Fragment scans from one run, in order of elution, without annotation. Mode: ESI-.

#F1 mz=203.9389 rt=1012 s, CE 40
148.167   13
114.032   12
106.041   100
62.046   11

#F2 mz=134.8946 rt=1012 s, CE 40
134.895   100
99.926   7

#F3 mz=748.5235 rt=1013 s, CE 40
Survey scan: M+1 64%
435.903   15
434.331   17
271.173   16
249.962   17
190.241   14
78.959   100
64.992   15

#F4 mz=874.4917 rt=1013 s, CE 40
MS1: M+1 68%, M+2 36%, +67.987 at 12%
116.929   100
99.926   6

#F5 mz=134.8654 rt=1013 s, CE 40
134.866   100
99.926   13

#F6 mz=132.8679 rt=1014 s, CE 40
133.052   1
132.900   9
132.868   100

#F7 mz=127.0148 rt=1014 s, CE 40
95.397   65
83.050   100
59.326   65
56.844   58
50.248   74

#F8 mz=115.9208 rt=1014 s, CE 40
99.926   100
97.931   9

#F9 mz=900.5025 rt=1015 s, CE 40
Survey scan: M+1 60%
116.929   100

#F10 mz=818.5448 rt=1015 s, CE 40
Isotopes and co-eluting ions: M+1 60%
676.072   25
587.294   23
398.067   22
335.102   22
281.248   45
279.234   100
82.951   23
78.959   32

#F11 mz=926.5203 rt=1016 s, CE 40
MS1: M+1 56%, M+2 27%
116.929   100
99.925   7

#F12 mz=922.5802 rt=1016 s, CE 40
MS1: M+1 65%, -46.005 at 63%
894.401   7
874.936   8
116.929   100
114.934   6
112.986   54
101.039   6
97.043   6

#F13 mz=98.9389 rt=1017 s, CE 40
98.939   100
59.930   2

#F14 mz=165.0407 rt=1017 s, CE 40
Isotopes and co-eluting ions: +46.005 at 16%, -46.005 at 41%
165.041   12
149.010   100
93.001   13
92.088   7
91.022   4
74.990   4

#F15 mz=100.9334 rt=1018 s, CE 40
100.933   100
83.930   1

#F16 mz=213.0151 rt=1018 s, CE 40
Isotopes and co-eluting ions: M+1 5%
213.015   39
197.992   100
168.989   10
118.924   63
115.921   13
100.933   15

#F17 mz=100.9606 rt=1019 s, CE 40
100.961   100
83.931   4

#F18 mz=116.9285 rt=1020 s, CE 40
116.929   100
99.926   34

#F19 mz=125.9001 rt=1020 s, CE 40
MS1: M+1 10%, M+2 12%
125.899   100
102.129   8
91.951   7
71.914   6
50.009   6

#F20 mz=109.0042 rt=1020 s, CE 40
81.963   24
67.030   81
64.945   100

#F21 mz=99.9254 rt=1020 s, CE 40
99.926   100
97.931   8
83.931   1
76.060   1

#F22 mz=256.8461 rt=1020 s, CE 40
116.929   100
99.926   8

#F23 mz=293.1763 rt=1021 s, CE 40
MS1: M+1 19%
221.156   58
220.148   58
193.161   69
192.116   77
136.088   42
96.960   100
92.079   76
89.086   42

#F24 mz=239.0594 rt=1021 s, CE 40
106.041   60
90.009   50
66.009   61
65.014   100

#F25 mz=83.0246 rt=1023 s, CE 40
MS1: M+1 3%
83.025   100
68.001   4

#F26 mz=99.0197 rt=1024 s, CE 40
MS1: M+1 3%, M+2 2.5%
99.020   100
69.009   3
55.029   2

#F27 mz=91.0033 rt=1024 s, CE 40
91.007   25
65.014   100
64.019   26
64.006   19
50.003   26

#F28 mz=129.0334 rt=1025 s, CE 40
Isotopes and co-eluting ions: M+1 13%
129.033   93
103.030   13
103.018   100
102.022   48
102.010   19
90.010   60
89.014   41
76.006   19
65.014   38
64.006   13

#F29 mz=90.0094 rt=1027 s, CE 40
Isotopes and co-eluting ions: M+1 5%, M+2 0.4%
90.009   100
62.003   1

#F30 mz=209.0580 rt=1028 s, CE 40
177.333   100
110.200   82
100.119   91
57.467   84

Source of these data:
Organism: Canis lupus familiaris
Acquired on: Thermo Q Exactive Orbitrap
This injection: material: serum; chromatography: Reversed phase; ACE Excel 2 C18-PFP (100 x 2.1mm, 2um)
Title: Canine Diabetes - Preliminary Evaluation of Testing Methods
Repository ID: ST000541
